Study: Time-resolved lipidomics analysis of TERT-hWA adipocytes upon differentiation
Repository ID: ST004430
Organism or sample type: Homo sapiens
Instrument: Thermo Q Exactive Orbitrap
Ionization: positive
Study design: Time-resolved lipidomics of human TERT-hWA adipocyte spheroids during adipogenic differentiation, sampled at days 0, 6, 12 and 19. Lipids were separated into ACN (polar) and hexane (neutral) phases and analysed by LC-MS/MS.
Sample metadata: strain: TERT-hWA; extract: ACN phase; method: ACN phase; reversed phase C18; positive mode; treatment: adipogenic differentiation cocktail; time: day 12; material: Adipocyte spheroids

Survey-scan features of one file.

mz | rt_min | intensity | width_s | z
524.8345 | 26.85 | 5.8e4 | 45 | -
301.9884 | 26.85 | 5.5e4 | 42 | -
252.2173 | 26.85 | 5.2e4 | 98 | -
263.0818 | 26.85 | 5.1e4 | 13 | -
329.2305 | 26.85 | 4.9e4 | 61 | -
344.1857 | 26.85 | 4.9e4 | 11 | -
274.8817 | 26.90 | 1.2e5 | 786 | -
389.3464 | 26.90 | 7.7e4 | 672 | -
628.1939 | 26.90 | 6.1e4 | 80 | -
267.2687 | 26.90 | 4.8e4 | 74 | -
316.2122 | 26.94 | 5.8e4 | 40 | -
363.3110 | 26.94 | 5.3e4 | 98 | -
360.2016 | 26.94 | 4.1e4 | 16 | -
433.3317 | 26.99 | 1.4e5 | 531 | -
541.4511 | 26.99 | 8.1e4 | 735 | -
538.1639 | 26.99 | 7.4e4 | 353 | -
307.1520 | 26.99 | 5.9e4 | 103 | -
555.4666 | 26.99 | 5.8e4 | 53 | -
513.4198 | 27.03 | 9.7e4 | 690 | -
267.2320 | 27.03 | 6.3e4 | 218 | -
273.1390 | 27.03 | 5.5e4 | 56 | -
360.2379 | 27.03 | 5.4e4 | 16 | -
332.0058 | 27.08 | 9.8e4 | 624 | -
388.8594 | 27.08 | 8.4e4 | 181 | -
833.2423 | 27.08 | 5.9e4 | 26 | -
256.1549 | 27.08 | 4.8e4 | 50 | -
531.4779 | 27.12 | 8.4e4 | 446 | -
332.8402 | 27.12 | 5.4e4 | 48 | -
297.1313 | 27.16 | 1.1e5 | 658 | -
268.1992 | 27.16 | 5.7e4 | 117 | -
334.2953 | 27.16 | 5.6e4 | 77 | -
626.2125 | 27.21 | 7.5e4 | 685 | -
306.2427 | 27.21 | 6.7e4 | 117 | -
291.1568 | 27.21 | 5.7e4 | 48 | -
538.8006 | 27.21 | 5.2e4 | 21 | -
307.1893 | 27.21 | 5.0e4 | 29 | -
271.2271 | 27.25 | 7.4e4 | 847 | -
477.3332 | 27.25 | 6.4e4 | 101 | -
389.1124 | 27.25 | 5.4e4 | 48 | -
427.8471 | 27.30 | 7.7e4 | 850 | -
291.8717 | 27.30 | 6.8e4 | 160 | -
252.0506 | 27.30 | 6.6e4 | 356 | -
400.8847 | 27.30 | 5.9e4 | 37 | -
464.2935 | 27.34 | 8.1e4 | 571 | -
300.2169 | 27.34 | 6.3e4 | 26 | -
646.4599 | 27.34 | 6.3e4 | 115 | -
311.2948 | 27.34 | 6.1e4 | 61 | -
374.2176 | 27.34 | 4.7e4 | 40 | -
389.2687 | 27.34 | 4.5e4 | 45 | -
665.4613 | 27.38 | 6.7e4 | 351 | -
286.1653 | 27.38 | 5.3e4 | 51 | -
339.2888 | 27.38 | 5.1e4 | 29 | -
281.1653 | 27.43 | 1.3e5 | 619 | -
359.8592 | 27.43 | 8.0e4 | 274 | -
761.2214 | 27.43 | 7.1e4 | 696 | -
302.1591 | 27.43 | 5.4e4 | 72 | -
286.2016 | 27.47 | 8.5e4 | 815 | -
448.3510 | 27.47 | 7.8e4 | 324 | -
386.9189 | 27.47 | 7.5e4 | 183 | -
280.1756 | 27.47 | 6.0e4 | 50 | -
261.1312 | 27.47 | 5.2e4 | 32 | -
476.4189 | 27.52 | 6.7e4 | 128 | -
441.2108 | 27.52 | 6.6e4 | 146 | -
492.4420 | 27.56 | 1.7e5 | 361 | -
330.2640 | 27.56 | 6.4e4 | 42 | -
273.1390 | 27.56 | 6.1e4 | 56 | -
638.6570 | 27.56 | 6.0e4 | 107 | -
370.1289 | 27.60 | 1.7e5 | 595 | -
326.2689 | 27.60 | 9.1e4 | 457 | -
321.2406 | 27.60 | 8.2e4 | 661 | -
322.8687 | 27.60 | 6.3e4 | 82 | -
307.3042 | 27.60 | 5.5e4 | 34 | -
315.2533 | 27.65 | 1.7e5 | 712 | -
251.1263 | 27.65 | 1.3e5 | 778 | -
332.2067 | 27.65 | 1.3e5 | 791 | -
290.1602 | 27.65 | 1.1e5 | 693 | -
319.2845 | 27.65 | 6.0e4 | 454 | -
405.8493 | 27.65 | 5.7e4 | 51 | -
276.2619 | 27.65 | 5.2e4 | 64 | -
278.1602 | 27.65 | 4.9e4 | 59 | -
554.1962 | 27.69 | 5.8e4 | 24 | -
290.9526 | 27.69 | 5.8e4 | 96 | -
359.2053 | 27.69 | 5.7e4 | 27 | -
267.2686 | 27.69 | 5.7e4 | 40 | -
688.5217 | 27.69 | 5.4e4 | 51 | -
256.1624 | 27.69 | 4.7e4 | 19 | -
291.1938 | 27.69 | 4.4e4 | 27 | -
600.4688 | 27.74 | 1.6e5 | 712 | -
338.2691 | 27.74 | 1.3e5 | 494 | -
264.9101 | 27.74 | 8.6e4 | 252 | -
258.1704 | 27.74 | 6.9e4 | 1304 | -
391.2583 | 27.74 | 6.7e4 | 465 | -
493.4452 | 27.74 | 6.5e4 | 82 | -
352.2339 | 27.74 | 6.2e4 | 146 | -
462.1469 | 27.74 | 5.9e4 | 27 | -
258.2068 | 27.74 | 4.9e4 | 32 | -
251.2006 | 27.78 | 1.4e5 | 595 | -
765.5784 | 27.78 | 1.2e5 | 462 | -
571.4618 | 27.78 | 1.2e5 | 930 | -
328.2484 | 27.78 | 5.9e4 | 64 | -
322.2955 | 27.78 | 5.1e4 | 59 | -
659.5140 | 27.78 | 5.1e4 | 56 | -
279.2321 | 27.83 | 1.5e5 | 864 | -
334.1863 | 27.83 | 1.4e5 | 621 | -
285.1692 | 27.83 | 7.6e4 | 555 | -
357.9193 | 27.83 | 7.5e4 | 356 | -
399.2002 | 27.83 | 7.5e4 | 704 | -
281.2109 | 27.83 | 5.9e4 | 101 | -
402.3581 | 27.83 | 5.1e4 | 53 | -
378.2128 | 27.87 | 1.4e5 | 706 | -
320.2071 | 27.87 | 9.7e4 | 645 | -
320.8716 | 27.87 | 9.5e4 | 247 | 3
265.1050 | 27.87 | 7.8e4 | 566 | -
301.1636 | 27.87 | 7.1e4 | 544 | -
387.1361 | 27.87 | 6.3e4 | 181 | -
356.2795 | 27.92 | 1.4e5 | 608 | -
257.0998 | 27.92 | 8.6e4 | 869 | -
341.1945 | 27.92 | 8.0e4 | 714 | -
463.1317 | 27.92 | 7.3e4 | 372 | -
520.4373 | 27.92 | 6.5e4 | 21 | -
336.2383 | 27.92 | 5.7e4 | 61 | -
344.1857 | 27.92 | 5.3e4 | 19 | -
346.0320 | 27.92 | 5.2e4 | 35 | -
344.0349 | 27.92 | 5.0e4 | 16 | -
362.2167 | 27.96 | 1.4e5 | 1058 | -
344.1048 | 27.96 | 1.1e5 | 1307 | -
278.2693 | 27.96 | 7.8e4 | 768 | -
594.6024 | 27.96 | 5.8e4 | 90 | -
330.1912 | 27.96 | 5.6e4 | 43 | -
414.3134 | 28.01 | 1.6e5 | 624 | -
332.9994 | 28.01 | 1.1e5 | 627 | -
672.5263 | 28.01 | 6.9e4 | 253 | -
613.1837 | 28.01 | 6.5e4 | 454 | -
367.2103 | 28.01 | 6.4e4 | 194 | -
390.8563 | 28.01 | 5.1e4 | 19 | -
641.8384 | 28.01 | 5.1e4 | 27 | -
289.9318 | 28.05 | 1.4e5 | 260 | -
281.1364 | 28.05 | 1.1e5 | 826 | -
377.2690 | 28.05 | 7.7e4 | 311 | -
307.1521 | 28.05 | 6.0e4 | 59 | -
269.1749 | 28.10 | 1.3e5 | 704 | -
288.1808 | 28.10 | 1.3e5 | 973 | -
309.2275 | 28.10 | 1.2e5 | 951 | -
326.2544 | 28.10 | 6.4e4 | 165 | -
301.9884 | 28.10 | 5.9e4 | 96 | -
285.2062 | 28.10 | 4.6e4 | 24 | -
338.3419 | 28.10 | 4.3e4 | 21 | -
285.9648 | 28.14 | 1.3e5 | 390 | -
281.1000 | 28.14 | 5.2e4 | 13 | -
257.1902 | 28.18 | 1.3e5 | 722 | -
255.1958 | 28.18 | 1.2e5 | 938 | -
347.8904 | 28.18 | 8.2e4 | 234 | -
355.1734 | 28.18 | 6.1e4 | 133 | -
335.2214 | 28.23 | 1.5e5 | 658 | -
352.3061 | 28.23 | 1.3e5 | 845 | -
268.1757 | 28.23 | 8.9e4 | 901 | -
283.1902 | 28.23 | 8.8e4 | 698 | -
562.5206 | 28.23 | 7.6e4 | 505 | -
524.8345 | 28.23 | 7.0e4 | 59 | -
538.1460 | 28.23 | 6.5e4 | 245 | -
468.8155 | 28.23 | 6.5e4 | 470 | -
300.2170 | 28.23 | 6.0e4 | 43 | -
284.2222 | 28.23 | 5.5e4 | 35 | -
329.2108 | 28.23 | 5.3e4 | 83 | -
371.8852 | 28.23 | 4.3e4 | 21 | -
493.4091 | 28.27 | 1.7e5 | 491 | -
281.2477 | 28.27 | 1.4e5 | 933 | -
304.1758 | 28.27 | 1.3e5 | 515 | -
295.1156 | 28.27 | 1.3e5 | 656 | -
456.8473 | 28.27 | 7.4e4 | 247 | -
407.2795 | 28.27 | 7.2e4 | 414 | -
392.2287 | 28.27 | 6.8e4 | 441 | -
374.2175 | 28.27 | 5.1e4 | 22 | -
336.2020 | 28.32 | 1.3e5 | 534 | -
251.1635 | 28.32 | 1.1e5 | 909 | -
334.8373 | 28.32 | 6.6e4 | 123 | -
280.1756 | 28.32 | 4.8e4 | 13 | -
554.1767 | 28.36 | 1.2e5 | 858 | -
479.3935 | 28.36 | 1.1e5 | 460 | -
341.0939 | 28.36 | 7.3e4 | 529 | -
283.1755 | 28.36 | 7.2e4 | 444 | -
257.2114 | 28.36 | 6.7e4 | 152 | -
353.1940 | 28.36 | 6.6e4 | 244 | -
378.3216 | 28.36 | 5.8e4 | 37 | -
391.3112 | 28.36 | 5.8e4 | 276 | -
400.2488 | 28.36 | 5.5e4 | 27 | -
585.4769 | 28.36 | 5.3e4 | 37 | -
384.3473 | 28.36 | 5.1e4 | 16 | -
409.9182 | 28.36 | 4.8e4 | 19 | -
439.3830 | 28.41 | 1.7e5 | 1005 | -
272.1496 | 28.41 | 1.7e5 | 666 | -
262.1653 | 28.41 | 1.2e5 | 935 | -
628.1939 | 28.41 | 5.7e4 | 56 | -
369.2974 | 28.41 | 5.1e4 | 27 | -
586.4534 | 28.41 | 5.1e4 | 19 | -
497.3980 | 28.45 | 8.2e4 | 319 | -
253.1205 | 28.45 | 5.1e4 | 22 | -
428.1993 | 28.50 | 1.5e5 | 672 | -
256.2638 | 28.50 | 1.3e5 | 839 | -
411.1728 | 28.50 | 1.2e5 | 608 | -
